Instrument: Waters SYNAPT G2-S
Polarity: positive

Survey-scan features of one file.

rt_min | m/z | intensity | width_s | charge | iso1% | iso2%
1.35 | 165.0547 | 6.5e3 | 24 | 1 | 11 | -
1.35 | 310.1276 | 5.7e3 | 38 | 1 | 21 | -
1.35 | 428.0350 | 4.1e3 | 58 | 1 | 18 | -
1.35 | 118.0655 | 3.2e3 | 25 | - | - | -
1.35 | 175.0070 | 3.0e3 | 20 | - | - | -
1.35 | 149.0599 | 2.7e3 | 25 | - | - | -
1.35 | 188.0681 | 2.0e3 | 20 | - | - | -
1.35 | 584.0732 | 1.9e3 | 29 | - | - | -
1.35 | 582.0607 | 1.8e3 | 25 | - | - | -
1.35 | 121.0651 | 1.7e3 | 20 | - | - | -
1.35 | 119.0725 | 1.4e3 | 20 | - | - | -
1.35 | 139.0502 | 1.3e3 | 22 | - | - | -
1.35 | 107.0494 | 1.2e3 | 20 | - | - | -
1.35 | 361.2078 | 1.1e3 | 29 | - | - | -
1.35 | 369.1097 | 1.0e3 | 17 | - | - | -
1.35 | 319.1492 | 8.3e2 | 17 | - | - | -
1.35 | 686.2406 | 6.1e2 | 17 | - | - | -
1.40 | 147.0441 | 6.7e3 | 24 | - | - | -
1.40 | 210.0496 | 5.8e3 | 29 | 1 | 10 | -
1.40 | 182.0810 | 2.8e3 | 29 | - | - | -
1.40 | 406.1438 | 2.6e3 | 29 | - | - | -
1.40 | 406.1193 | 2.4e3 | 22 | - | - | -
1.40 | 181.0099 | 1.8e3 | 20 | - | - | -
1.40 | 450.0170 | 1.8e3 | 58 | - | - | -
1.40 | 350.1197 | 1.7e3 | 46 | - | - | -
1.40 | 328.0559 | 1.2e3 | 29 | - | - | -
1.40 | 405.2078 | 1.0e3 | 41 | - | - | -
1.40 | 481.9529 | 8.7e2 | 25 | - | - | -
1.40 | 465.9886 | 5.7e2 | 25 | - | - | -
1.49 | 273.1071 | 2.9e3 | 33 | - | - | -
1.49 | 542.0651 | 2.2e3 | 34 | - | - | -
1.49 | 744.0783 | 2.1e3 | 37 | - | - | -
1.49 | 596.1664 | 1.2e3 | 20 | - | - | -
1.49 | 287.1327 | 1.2e3 | 36 | - | - | -
1.49 | 204.0862 | 1.1e3 | 41 | - | - | -
1.49 | 690.0078 | 1.0e3 | 16 | - | - | -
1.49 | 272.1245 | 9.3e2 | 16 | - | - | -
1.49 | 683.9947 | 9.2e2 | 29 | - | - | -
1.49 | 644.0134 | 8.8e2 | 25 | - | - | -
1.49 | 355.1212 | 8.3e2 | 20 | - | - | -
1.49 | 480.9468 | 6.0e2 | 17 | - | - | -
1.55 | 334.0961 | 6.3e3 | 20 | 1 | 17 | -
1.55 | 379.1193 | 4.3e3 | 33 | 1 | 16 | -
1.55 | 611.0232 | 3.4e3 | 29 | - | - | -
1.55 | 674.0321 | 2.7e3 | 24 | - | - | -
1.55 | 102.0916 | 2.6e3 | 12 | - | - | -
1.55 | 646.0355 | 2.6e3 | 29 | - | - | -
1.55 | 353.1116 | 2.4e3 | 29 | - | - | -
1.55 | 369.2128 | 2.3e3 | 34 | - | - | -
1.55 | 427.0925 | 2.2e3 | 25 | - | - | -
1.55 | 564.0459 | 2.1e3 | 37 | - | - | -
1.55 | 660.9979 | 2.0e3 | 29 | 1 | 54 | -
1.55 | 294.1023 | 1.8e3 | 25 | - | - | -
1.55 | 680.2016 | 1.5e3 | 21 | - | - | -
1.55 | 197.0916 | 1.4e3 | 20 | - | - | -
1.55 | 626.9952 | 1.2e3 | 24 | - | - | -
1.55 | 468.0642 | 1.1e3 | 17 | - | - | -
1.55 | 677.1944 | 1.1e3 | 25 | - | - | -
1.55 | 633.0044 | 1.1e3 | 20 | - | - | -
1.55 | 462.0472 | 1.1e3 | 25 | - | - | -
1.55 | 541.1726 | 9.8e2 | 24 | - | - | -
1.55 | 575.1286 | 8.1e2 | 38 | - | - | -
1.55 | 191.0025 | 8.0e2 | 20 | - | - | -
1.55 | 589.0424 | 7.4e2 | 25 | - | - | -
1.61 | 664.1132 | 8.8e3 | 37 | 1 | 32 | -
1.61 | 333.0853 | 8.6e3 | 21 | - | - | -
1.61 | 446.0822 | 7.9e3 | 29 | 1 | 19 | -
1.61 | 556.1346 | 6.4e3 | 33 | - | - | -
1.61 | 630.0687 | 5.7e3 | 25 | 1 | 23 | -
1.61 | 113.0348 | 4.4e3 | 29 | - | - | -
1.61 | 295.0588 | 4.3e3 | 29 | 1 | 21 | -
1.61 | 176.0658 | 4.0e3 | 25 | - | - | -
1.61 | 578.1172 | 3.2e3 | 29 | 1 | 41 | -
1.61 | 668.0221 | 2.9e3 | 34 | 1 | 25 | -
1.61 | 212.0523 | 2.7e3 | 20 | - | - | -
1.61 | 135.0167 | 2.6e3 | 21 | - | - | -
1.61 | 442.9635 | 2.4e3 | 37 | - | - | -
1.61 | 204.0435 | 2.3e3 | 21 | - | - | -
1.61 | 462.0557 | 2.3e3 | 24 | - | - | -
1.61 | 301.1423 | 1.9e3 | 16 | - | - | -
1.61 | 255.0947 | 1.7e3 | 16 | - | - | -
1.61 | 259.0377 | 1.6e3 | 24 | - | - | -
1.61 | 636.2687 | 1.5e3 | 36 | - | - | -
1.61 | 233.1126 | 1.5e3 | 16 | - | - | -
1.61 | 155.0319 | 1.4e3 | 21 | - | - | -
1.61 | 298.9954 | 1.3e3 | 24 | - | - | -
1.61 | 183.0749 | 1.3e3 | 24 | - | - | -
1.61 | 138.0547 | 1.2e3 | 46 | - | - | -
1.61 | 686.0947 | 1.2e3 | 33 | - | - | -
1.61 | 283.1229 | 1.1e3 | 45 | - | - | -
1.61 | 682.9749 | 1.0e3 | 29 | - | - | -
1.61 | 300.2016 | 6.8e2 | 29 | - | - | -
1.69 | 106.0291 | 6.4e3 | 17 | - | - | -
1.69 | 289.0402 | 4.6e3 | 24 | - | - | -
1.69 | 329.0280 | 3.3e3 | 24 | - | - | -
1.69 | 238.9751 | 1.6e3 | 17 | - | - | -
1.69 | 348.1689 | 1.3e3 | 53 | - | - | -
1.69 | 296.0845 | 1.1e3 | 16 | - | - | -
1.69 | 288.2031 | 1.1e3 | 50 | - | - | -
1.69 | 124.0397 | 1.1e3 | 55 | - | - | -
1.69 | 216.0520 | 1.0e3 | 24 | - | - | -
1.69 | 723.0662 | 9.1e2 | 43 | - | - | -
1.69 | 448.9723 | 9.1e2 | 24 | - | - | -
1.69 | 258.0526 | 8.8e2 | 16 | - | - | -
1.69 | 761.7291 | 6.1e2 | 16 | - | - | -
1.75 | 204.1340 | 7.4e3 | 41 | 1 | 16 | -
1.75 | 695.0700 | 7.2e3 | 38 | 1 | 22 | -
1.75 | 353.1335 | 5.4e3 | 29 | 1 | 26 | -
1.75 | 189.0756 | 2.7e3 | 38 | - | - | -
1.75 | 326.1219 | 2.5e3 | 24 | - | - | -
1.75 | 336.1060 | 2.0e3 | 29 | - | - | -
1.75 | 698.0505 | 1.8e3 | 24 | - | - | -
1.75 | 177.1022 | 1.4e3 | 26 | - | - | -
1.75 | 664.1703 | 9.0e2 | 53 | - | - | -
1.75 | 691.5598 | 8.6e2 | 29 | - | - | -
1.75 | 715.0387 | 6.5e2 | 33 | - | - | -
1.83 | 674.0821 | 5.8e3 | 34 | - | - | -
1.83 | 262.0895 | 5.4e3 | 24 | - | - | -
1.83 | 675.0743 | 4.1e3 | 34 | - | - | -
1.83 | 215.1386 | 3.4e3 | 26 | - | - | -
1.83 | 278.0639 | 2.7e3 | 29 | - | - | -
1.83 | 230.1854 | 2.5e3 | 17 | - | - | -
1.83 | 705.0265 | 1.9e3 | 29 | - | - | -
1.83 | 693.0541 | 1.6e3 | 24 | - | - | -
1.83 | 218.0645 | 1.5e3 | 21 | - | - | -
1.83 | 231.0836 | 1.3e3 | 17 | - | - | -
1.83 | 544.2805 | 1.1e3 | 17 | - | - | -
1.83 | 712.0343 | 1.1e3 | 33 | - | - | -
1.83 | 315.1277 | 1.0e3 | 50 | - | - | -
1.83 | 219.5580 | 8.8e2 | 21 | - | - | -
1.83 | 808.0073 | 8.4e2 | 34 | - | - | -
1.83 | 702.0859 | 7.8e2 | 41 | - | - | -
1.83 | 266.0312 | 6.7e2 | 38 | - | - | -
1.89 | 669.0745 | 7.9e3 | 34 | 1 | 42 | 47
1.89 | 227.1391 | 3.8e3 | 21 | - | - | -
1.89 | 677.0716 | 2.3e3 | 24 | 1 | 67 | 45
1.89 | 696.0519 | 2.3e3 | 29 | - | - | -
1.89 | 659.0851 | 2.3e3 | 21 | - | - | -
1.89 | 298.0508 | 1.7e3 | 55 | - | - | -
1.89 | 274.1026 | 1.6e3 | 38 | - | - | -
1.89 | 426.2442 | 1.6e3 | 24 | - | - | -
1.89 | 611.1412 | 1.5e3 | 21 | - | - | -
1.89 | 618.1126 | 1.3e3 | 21 | - | - | -
1.89 | 319.0640 | 1.2e3 | 29 | - | - | -
1.89 | 196.0832 | 1.2e3 | 21 | - | - | -
1.89 | 713.0389 | 1.1e3 | 41 | - | - | -
1.97 | 466.1037 | 6.4e3 | 29 | - | - | -
1.97 | 211.0201 | 6.4e3 | 29 | - | - | -
1.97 | 276.5657 | 6.4e3 | 29 | - | - | -
1.97 | 308.5826 | 6.1e3 | 26 | - | - | -
1.97 | 238.0504 | 6.1e3 | 29 | 2 | 33 | -
1.97 | 209.0047 | 5.2e3 | 29 | - | - | -
1.97 | 421.0830 | 5.1e3 | 33 | 1 | 20 | -
1.97 | 199.0711 | 4.2e3 | 29 | - | - | -
1.97 | 261.5344 | 4.0e3 | 29 | 2 | 27 | -
1.97 | 288.0642 | 3.8e3 | 29 | - | - | -
1.97 | 213.1232 | 3.2e3 | 34 | - | - | -
1.97 | 233.0584 | 3.2e3 | 38 | - | - | -
1.97 | 550.1244 | 3.0e3 | 46 | 1 | 25 | -
1.97 | 322.1055 | 3.0e3 | 16 | - | - | -
1.97 | 298.0765 | 2.9e3 | 29 | - | - | -
1.97 | 243.5600 | 2.8e3 | 29 | - | - | -
1.97 | 664.0707 | 2.8e3 | 29 | 1 | 50 | -
1.97 | 162.0221 | 2.8e3 | 26 | - | - | -
1.97 | 140.0166 | 2.6e3 | 29 | - | - | -
1.97 | 142.0500 | 2.4e3 | 29 | - | - | -
1.97 | 605.0518 | 2.1e3 | 33 | - | - | -
1.97 | 185.0382 | 2.1e3 | 29 | - | - | -
1.97 | 676.0675 | 2.0e3 | 34 | - | - | -
1.97 | 145.0608 | 1.8e3 | 29 | - | - | -
1.97 | 617.1267 | 1.8e3 | 24 | - | - | -
1.97 | 256.0917 | 1.7e3 | 21 | - | - | -
1.97 | 211.0708 | 1.6e3 | 29 | - | - | -
1.97 | 353.0146 | 1.6e3 | 29 | - | - | -
1.97 | 164.0570 | 1.6e3 | 16 | - | - | -
1.97 | 362.0071 | 1.5e3 | 29 | - | - | -
1.97 | 181.0605 | 1.4e3 | 33 | - | - | -
1.97 | 337.0626 | 1.3e3 | 29 | - | - | -
1.97 | 131.0447 | 1.3e3 | 26 | - | - | -
1.97 | 614.4419 | 1.2e3 | 21 | - | - | -
1.97 | 761.2292 | 9.6e2 | 55 | - | - | -
1.97 | 323.0357 | 9.2e2 | 16 | - | - | -
1.97 | 362.0427 | 9.1e2 | 21 | - | - | -
1.97 | 520.1126 | 8.5e2 | 24 | - | - | -
1.97 | 703.0536 | 8.0e2 | 26 | - | - | -
1.97 | 452.2478 | 6.9e2 | 26 | - | - | -
1.97 | 252.0515 | 5.7e2 | 41 | - | - | -
2.03 | 381.0849 | 8.6e3 | 34 | - | - | -
2.03 | 350.1798 | 7.5e3 | 17 | - | - | -
2.03 | 658.1220 | 7.3e3 | 38 | 1 | 56 | -
2.03 | 318.0722 | 6.9e3 | 24 | 2 | 27 | -
2.03 | 344.1455 | 6.8e3 | 16 | - | - | -
2.03 | 261.0535 | 6.5e3 | 29 | 2 | 27 | -
2.03 | 224.0533 | 4.8e3 | 29 | - | - | -
2.03 | 334.0415 | 4.7e3 | 24 | 2 | 29 | -
2.03 | 278.1315 | 4.6e3 | 21 | - | - | -
2.03 | 467.0885 | 4.6e3 | 29 | - | - | -
2.03 | 344.0875 | 4.5e3 | 21 | - | - | -
2.03 | 292.2013 | 4.3e3 | 17 | - | - | -
2.03 | 245.0587 | 4.1e3 | 29 | - | - | -
2.03 | 265.0306 | 3.9e3 | 29 | - | - | -
2.03 | 691.0568 | 3.8e3 | 29 | 1 | 48 | 21
2.03 | 267.5546 | 3.7e3 | 29 | - | - | -
2.03 | 335.0414 | 3.2e3 | 24 | 2 | 29 | -
2.03 | 327.0547 | 3.1e3 | 33 | - | - | -
2.03 | 173.1284 | 2.7e3 | 29 | - | - | -
2.03 | 241.1542 | 2.6e3 | 46 | - | - | -
2.03 | 655.1015 | 2.6e3 | 29 | - | - | -
2.03 | 335.0664 | 2.4e3 | 75 | - | - | -
2.03 | 378.0082 | 2.3e3 | 33 | - | - | -
2.03 | 176.0376 | 2.2e3 | 21 | - | - | -
2.03 | 500.2432 | 2.0e3 | 21 | - | - | -
2.03 | 193.0638 | 2.0e3 | 17 | - | - | -
2.03 | 338.0451 | 1.9e3 | 24 | - | - | -
2.03 | 340.0594 | 1.9e3 | 29 | - | - | -
2.03 | 345.0284 | 1.9e3 | 29 | - | - | -
2.03 | 215.5399 | 1.9e3 | 26 | - | - | -
2.03 | 238.0926 | 1.9e3 | 17 | - | - | -
2.03 | 475.0936 | 1.8e3 | 26 | - | - | -
2.03 | 330.0715 | 1.8e3 | 26 | - | - | -
2.03 | 260.5609 | 1.8e3 | 21 | - | - | -
2.03 | 142.0320 | 1.7e3 | 29 | - | - | -
2.03 | 670.1761 | 1.7e3 | 24 | - | - | -
2.03 | 704.0263 | 1.6e3 | 50 | - | - | -
2.03 | 170.0270 | 1.6e3 | 29 | - | - | -
2.03 | 361.0015 | 1.5e3 | 34 | - | - | -
2.03 | 680.5660 | 1.4e3 | 21 | 2 | 118 | -
2.03 | 294.5402 | 1.3e3 | 33 | - | - | -
2.03 | 317.0500 | 1.3e3 | 33 | - | - | -
2.03 | 297.5451 | 1.2e3 | 33 | - | - | -
2.03 | 336.0388 | 1.2e3 | 29 | - | - | -
2.03 | 452.1863 | 1.2e3 | 21 | - | - | -
2.03 | 386.0954 | 1.1e3 | 33 | - | - | -
2.03 | 246.5641 | 1.1e3 | 21 | - | - | -
2.03 | 339.0540 | 1.1e3 | 33 | - | - | -
2.03 | 260.0738 | 1.1e3 | 24 | - | - | -
2.03 | 258.1092 | 1.0e3 | 29 | - | - | -
2.03 | 724.0242 | 9.7e2 | 41 | - | - | -
2.03 | 239.0490 | 9.2e2 | 24 | - | - | -
2.03 | 215.0480 | 9.2e2 | 16 | - | - | -
2.03 | 677.5630 | 9.1e2 | 21 | - | - | -
2.03 | 302.5259 | 9.0e2 | 29 | - | - | -
2.03 | 298.9769 | 8.9e2 | 24 | - | - | -
2.03 | 685.0778 | 8.5e2 | 21 | - | - | -
2.03 | 639.1125 | 7.7e2 | 24 | - | - | -
2.09 | 402.1251 | 5.7e3 | 21 | - | - | -
2.09 | 366.1271 | 3.2e3 | 16 | - | - | -
2.09 | 268.0526 | 3.1e3 | 24 | - | - | -
2.09 | 104.1072 | 2.6e3 | 33 | - | - | -
2.09 | 701.0826 | 2.6e3 | 43 | - | - | -
2.09 | 717.0522 | 1.6e3 | 43 | - | - | -
2.09 | 692.1590 | 1.4e3 | 21 | - | - | -
2.09 | 319.0685 | 1.1e3 | 24 | - | - | -
2.09 | 589.1304 | 8.7e2 | 24 | - | - | -
2.09 | 227.0470 | 8.1e2 | 26 | - | - | -
2.09 | 430.2736 | 7.8e2 | 36 | - | - | -
2.17 | 316.1355 | 6.0e3 | 29 | 1 | 11 | -
2.17 | 232.1538 | 5.0e3 | 65 | - | - | -
2.17 | 230.1379 | 3.9e3 | 29 | - | - | -
2.17 | 842.2563 | 2.0e3 | 25 | - | - | -
2.17 | 205.0638 | 1.8e3 | 17 | - | - | -
2.17 | 132.1021 | 1.3e3 | 63 | - | - | -
2.17 | 149.0188 | 1.1e3 | 29 | - | - | -
2.17 | 294.1527 | 1.1e3 | 29 | - | - | -
2.17 | 143.0319 | 8.2e2 | 36 | - | - | -
2.17 | 611.0238 | 7.6e2 | 34 | - | - | -
2.17 | 173.0806 | 7.5e2 | 41 | - | - | -
2.17 | 126.0220 | 6.2e2 | 37 | - | - | -
2.23 | 258.1330 | 5.7e3 | 29 | 1 | 19 | -
2.23 | 280.0923 | 5.3e3 | 29 | - | - | -
2.23 | 122.0239 | 2.5e3 | 17 | - | - | -
2.23 | 159.1129 | 2.2e3 | 25 | - | - | -
2.23 | 388.1082 | 2.0e3 | 24 | - | - | -
2.23 | 296.0638 | 2.0e3 | 20 | - | - | -
2.23 | 828.1216 | 1.4e3 | 24 | - | - | -
2.23 | 127.0386 | 1.3e3 | 44 | - | - | -
2.23 | 535.1862 | 1.2e3 | 29 | - | - | -
2.23 | 477.0711 | 1.2e3 | 21 | - | - | -
2.23 | 757.1980 | 1.1e3 | 34 | - | - | -
2.23 | 163.0603 | 9.0e2 | 24 | - | - | -
2.23 | 314.1811 | 7.7e2 | 24 | - | - | -
2.23 | 158.9970 | 4.4e2 | 24 | - | - | -
2.31 | 408.0921 | 4.9e3 | 20 | - | - | -
2.31 | 159.0653 | 2.1e3 | 25 | - | - | -
2.31 | 455.0873 | 1.9e3 | 33 | - | - | -
2.31 | 424.0663 | 1.4e3 | 29 | - | - | -
2.31 | 281.5666 | 1.2e3 | 29 | - | - | -
2.31 | 841.1554 | 1.2e3 | 24 | - | - | -
2.31 | 204.0563 | 1.1e3 | 63 | - | - | -
2.31 | 244.0767 | 7.5e2 | 29 | - | - | -
2.31 | 353.0892 | 7.2e2 | 24 | - | - | -
2.31 | 185.9590 | 6.3e2 | 25 | - | - | -
2.31 | 119.0895 | 5.4e2 | 41 | - | - | -
2.31 | 149.9062 | 5.0e2 | 25 | - | - | -
2.37 | 797.1892 | 7.7e3 | 29 | 1 | 40 | 18
2.37 | 136.0396 | 7.2e3 | 20 | - | - | -
2.37 | 175.0477 | 6.3e3 | 20 | - | - | -
2.37 | 390.0936 | 3.9e3 | 20 | 2 | 40 | -
2.37 | 154.0500 | 2.8e3 | 20 | - | - | -
2.37 | 819.1703 | 2.1e3 | 29 | 1 | 49 | -
2.37 | 223.1077 | 2.1e3 | 34 | - | - | -
2.37 | 314.5821 | 1.4e3 | 24 | - | - | -
2.37 | 191.9402 | 1.1e3 | 32 | - | - | -
2.37 | 167.9171 | 7.6e2 | 25 | - | - | -
2.37 | 466.0114 | 6.6e2 | 32 | - | - | -
2.37 | 529.1624 | 6.2e2 | 29 | - | - | -
2.37 | 188.1757 | 5.5e2 | 29 | - | - | -
2.37 | 833.2464 | 4.4e2 | 20 | - | - | -
2.46 | 153.0658 | 8.8e3 | 20 | - | - | -
2.46 | 346.0872 | 7.8e3 | 29 | 2 | 36 | -
2.46 | 380.1023 | 4.3e3 | 29 | 2 | 28 | -
2.46 | 245.1600 | 3.5e3 | 25 | - | - | -
2.46 | 305.5763 | 2.0e3 | 24 | - | - | -
2.46 | 813.1564 | 1.7e3 | 34 | 1 | 36 | 26
2.46 | 167.1181 | 1.5e3 | 20 | - | - | -
2.46 | 361.0926 | 1.4e3 | 24 | - | - | -
2.46 | 371.0928 | 9.8e2 | 20 | - | - | -
2.46 | 257.1471 | 9.3e2 | 29 | - | - | -
2.46 | 835.1431 | 8.8e2 | 20 | - | - | -
2.46 | 413.2645 | 8.5e2 | 46 | - | - | -
2.46 | 249.1341 | 8.5e2 | 41 | - | - | -
2.46 | 331.1591 | 8.5e2 | 17 | - | - | -
2.46 | 195.9124 | 7.6e2 | 32 | - | - | -
2.46 | 341.5858 | 7.5e2 | 20 | - | - | -
2.46 | 305.0834 | 7.0e2 | 24 | - | - | -
2.46 | 144.9811 | 5.6e2 | 25 | - | - | -
2.46 | 497.1262 | 5.3e2 | 15 | - | - | -
2.46 | 656.2587 | 4.3e2 | 17 | - | - | -
2.51 | 439.0466 | 5.9e3 | 12 | - | - | -
2.51 | 252.0764 | 4.1e3 | 42 | - | - | -
2.51 | 409.1037 | 4.0e3 | 12 | - | - | -
2.51 | 291.1040 | 3.8e3 | 20 | - | - | -
2.51 | 441.0479 | 2.5e3 | 12 | - | - | -
2.51 | 409.1143 | 2.4e3 | 12 | - | - | -
2.51 | 199.0584 | 2.2e3 | 17 | - | - | -
2.51 | 248.9936 | 1.9e3 | 15 | - | - | -
2.51 | 313.0848 | 1.4e3 | 20 | - | - | -
2.51 | 136.9310 | 1.2e3 | 37 | - | - | -
2.51 | 444.0298 | 8.9e2 | 99 | - | - | -
2.51 | 342.1334 | 8.5e2 | 44 | - | - | -
2.51 | 347.1553 | 7.8e2 | 17 | - | - | -
2.51 | 431.0862 | 7.1e2 | 29 | - | - | -
2.51 | 268.9098 | 7.0e2 | 32 | - | - | -
2.51 | 282.0668 | 5.2e2 | 20 | - | - | -
2.57 | 201.0733 | 1.5e3 | 15 | - | - | -
2.57 | 164.9298 | 7.9e2 | 25 | - | - | -
2.57 | 296.0789 | 5.9e2 | 32 | - | - | -
2.57 | 153.9115 | 4.9e2 | 25 | - | - | -
2.65 | 322.0644 | 7.1e3 | 20 | - | - | -
2.65 | 202.1070 | 5.1e3 | 20 | - | - | -
2.65 | 191.0844 | 1.8e3 | 20 | - | - | -
2.65 | 381.2121 | 9.8e2 | 17 | - | - | -
2.65 | 633.1835 | 8.2e2 | 32 | - | - | -
2.65 | 193.9296 | 7.0e2 | 37 | - | - | -
2.71 | 329.0245 | 3.6e3 | 29 | - | - | -
2.71 | 181.0097 | 2.3e3 | 25 | - | - | -
2.71 | 657.1091 | 8.8e2 | 24 | - | - | -
2.71 | 691.1511 | 8.2e2 | 25 | - | - | -
2.79 | 603.1109 | 6.5e3 | 17 | - | - | -
2.79 | 249.9779 | 5.8e3 | 20 | - | - | -
2.79 | 537.1666 | 5.1e3 | 17 | - | - | -
2.79 | 327.0025 | 4.6e3 | 17 | - | - | -
2.79 | 191.9725 | 4.0e3 | 20 | - | - | -
2.79 | 120.0197 | 3.6e3 | 20 | - | - | -
2.79 | 673.0872 | 2.8e3 | 20 | - | - | -
2.79 | 525.1404 | 2.7e3 | 20 | - | - | -
2.79 | 606.1054 | 2.4e3 | 17 | - | - | -
2.79 | 250.9843 | 2.2e3 | 25 | - | - | -
2.79 | 612.0593 | 2.0e3 | 17 | - | - | -
2.79 | 575.1210 | 1.6e3 | 17 | - | - | -
2.79 | 291.6038 | 1.4e3 | 17 | - | - | -
2.79 | 275.9926 | 1.4e3 | 17 | - | - | -
2.79 | 452.2493 | 1.3e3 | 29 | - | - | -
2.79 | 396.0317 | 1.1e3 | 34 | - | - | -
2.79 | 239.1022 | 1.1e3 | 25 | - | - | -
2.79 | 261.9773 | 1.1e3 | 17 | - | - | -
2.79 | 689.0639 | 1.1e3 | 22 | - | - | -
2.79 | 253.9725 | 9.9e2 | 17 | - | - | -
2.79 | 319.0817 | 9.4e2 | 20 | - | - | -
2.79 | 368.0041 | 9.0e2 | 17 | - | - | -
2.79 | 205.0202 | 9.0e2 | 25 | - | - | -
2.79 | 597.1013 | 8.9e2 | 17 | - | - | -
2.79 | 221.9827 | 7.3e2 | 17 | - | - | -
2.79 | 235.9629 | 6.3e2 | 17 | - | - | -
2.85 | 591.0835 | 8.3e3 | 13 | - | - | -
2.85 | 140.0685 | 6.4e3 | 53 | - | - | -
2.85 | 311.0306 | 6.0e3 | 13 | - | - | -
2.85 | 175.0016 | 6.0e3 | 25 | - | - | -
2.85 | 174.9926 | 5.4e3 | 20 | - | - | -
2.85 | 174.0388 | 5.3e3 | 17 | - | - | -
2.85 | 510.1924 | 4.9e3 | 20 | 1 | 24 | -
2.85 | 327.5951 | 4.5e3 | 20 | 2 | 34 | -
2.85 | 742.1979 | 4.3e3 | 17 | - | - | -
2.85 | 353.0391 | 3.6e3 | 25 | - | - | -
2.85 | 208.9751 | 2.9e3 | 20 | - | - | -
2.85 | 676.1651 | 2.4e3 | 17 | - | - | -
2.85 | 284.0979 | 2.3e3 | 17 | - | - | -
2.85 | 236.9698 | 2.1e3 | 25 | - | - | -
2.85 | 192.9799 | 2.0e3 | 25 | - | - | -
2.85 | 382.0195 | 1.8e3 | 17 | - | - | -
